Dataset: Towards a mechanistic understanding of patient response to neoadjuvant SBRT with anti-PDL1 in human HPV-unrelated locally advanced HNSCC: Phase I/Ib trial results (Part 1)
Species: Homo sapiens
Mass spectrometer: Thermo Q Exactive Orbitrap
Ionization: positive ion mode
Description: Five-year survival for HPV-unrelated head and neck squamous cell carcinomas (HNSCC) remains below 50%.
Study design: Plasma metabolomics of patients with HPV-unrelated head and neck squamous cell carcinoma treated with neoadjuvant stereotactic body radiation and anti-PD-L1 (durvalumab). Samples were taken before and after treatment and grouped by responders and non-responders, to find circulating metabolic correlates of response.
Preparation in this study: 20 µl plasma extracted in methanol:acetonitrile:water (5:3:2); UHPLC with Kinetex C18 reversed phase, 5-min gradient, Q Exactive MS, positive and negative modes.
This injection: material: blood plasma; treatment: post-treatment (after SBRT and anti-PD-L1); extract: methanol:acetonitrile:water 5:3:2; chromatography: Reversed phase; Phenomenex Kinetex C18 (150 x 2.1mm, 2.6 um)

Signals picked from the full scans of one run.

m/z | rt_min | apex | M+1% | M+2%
123.049 | 1.91 | 6.0e4 | - | -
98.061 | 1.91 | 4.6e4 | - | -
495.327 | 1.92 | 3.6e5 | - | -
159.065 | 1.92 | 3.5e5 | - | -
236.113 | 1.92 | 2.8e5 | - | -
429.152 | 1.92 | 2.6e5 | - | -
254.138 | 1.92 | 2.4e5 | - | -
500.277 | 1.92 | 1.7e5 | - | -
582.206 | 1.92 | 1.5e5 | - | -
132.531 | 1.92 | 1.4e5 | - | -
85.068 | 1.92 | 1.2e5 | - | -
157.122 | 1.92 | 8.9e4 | - | -
212.164 | 1.92 | 8.9e4 | - | -
656.225 | 1.92 | 8.1e4 | - | -
139.050 | 1.92 | 8.0e4 | - | -
184.985 | 1.92 | 7.8e4 | - | -
240.180 | 1.92 | 6.7e4 | - | -
511.358 | 1.92 | 5.6e4 | - | -
117.066 | 1.92 | 5.0e4 | - | -
306.081 | 1.92 | 3.2e5 | 21 | 62
112.018 | 1.92 | 2.1e5 | - | -
139.112 | 1.92 | 1.3e5 | - | -
155.047 | 1.92 | 1.3e5 | - | -
205.122 | 1.92 | 1.0e5 | - | -
81.521 | 1.92 | 9.2e4 | - | -
246.170 | 1.92 | 9.0e4 | - | -
149.060 | 1.92 | 8.3e4 | - | -
195.993 | 1.92 | 7.8e4 | - | -
171.138 | 1.92 | 7.6e4 | - | -
271.226 | 1.92 | 6.3e4 | - | -
213.142 | 1.92 | 5.9e4 | - | -
305.159 | 1.92 | 5.8e4 | - | -
285.169 | 1.92 | 5.3e4 | - | -
115.076 | 1.92 | 4.8e4 | - | -
299.061 | 1.92 | 4.6e4 | - | -
389.123 | 1.93 | 3.7e5 | 21 | -
142.123 | 1.93 | 2.7e5 | - | -
328.248 | 1.93 | 2.3e5 | - | -
129.127 | 1.93 | 1.9e5 | - | -
399.141 | 1.93 | 1.7e5 | - | -
508.376 | 1.93 | 1.7e5 | - | -
81.045 | 1.93 | 1.6e5 | - | -
223.988 | 1.93 | 1.6e5 | - | -
226.216 | 1.93 | 1.3e5 | - | -
220.583 | 1.93 | 1.2e5 | - | -
139.988 | 1.93 | 1.2e5 | - | -
345.180 | 1.93 | 1.1e5 | - | -
364.194 | 1.93 | 1.0e5 | - | -
240.159 | 1.93 | 9.3e4 | - | -
281.138 | 1.93 | 8.0e4 | - | -
360.274 | 1.93 | 7.5e4 | - | -
211.169 | 1.93 | 7.5e4 | - | -
181.014 | 1.93 | 7.0e4 | - | -
415.105 | 1.93 | 6.8e4 | - | -
153.127 | 1.93 | 6.4e4 | - | -
480.308 | 1.93 | 6.4e4 | - | -
197.153 | 1.93 | 6.3e4 | - | -
213.185 | 1.93 | 6.1e4 | - | -
242.175 | 1.93 | 5.9e4 | - | -
217.133 | 1.93 | 5.5e4 | - | -
325.164 | 1.93 | 5.5e4 | - | -
131.534 | 1.93 | 3.1e5 | - | -
111.117 | 1.94 | 8.3e4 | - | -
267.135 | 1.94 | 7.3e4 | - | -
317.251 | 1.94 | 2.2e5 | - | -
426.224 | 1.94 | 1.4e5 | - | -
223.133 | 1.94 | 1.2e5 | - | -
468.308 | 1.94 | 1.2e5 | - | -
340.248 | 1.94 | 9.6e4 | - | -
243.159 | 1.94 | 8.0e4 | - | -
357.278 | 1.94 | 7.8e4 | - | -
198.149 | 1.94 | 7.7e4 | - | -
200.164 | 1.94 | 6.5e4 | - | -
787.663 | 1.94 | 6.1e4 | - | -
111.092 | 1.94 | 4.8e4 | - | -
745.556 | 1.94 | 4.7e4 | - | -
149.071 | 1.94 | 4.2e4 | - | -
281.247 | 1.94 | 4.1e4 | - | -
114.063 | 1.94 | 3.6e4 | - | -
108.045 | 1.94 | 3.2e4 | - | -
381.167 | 1.95 | 1.9e5 | 22 | -
111.519 | 1.95 | 1.2e5 | - | -
154.123 | 1.95 | 6.2e4 | - | -
878.497 | 1.95 | 6.0e4 | - | -
253.143 | 1.95 | 4.7e4 | - | -
88.113 | 1.95 | 4.6e4 | - | -
171.149 | 1.95 | 3.0e5 | - | -
155.107 | 1.95 | 2.8e5 | - | -
244.190 | 1.95 | 2.7e5 | - | -
730.592 | 1.95 | 1.2e5 | - | -
255.206 | 1.95 | 1.2e5 | - | -
98.080 | 1.95 | 1.1e5 | - | -
499.348 | 1.95 | 9.9e4 | - | -
199.133 | 1.95 | 7.0e4 | - | -
456.331 | 1.95 | 6.6e4 | - | -
265.143 | 1.95 | 6.6e4 | - | -
261.169 | 1.95 | 6.2e4 | - | -
558.290 | 1.95 | 6.1e4 | - | -
297.242 | 1.95 | 5.5e4 | - | -
466.264 | 1.95 | 4.8e4 | - | -
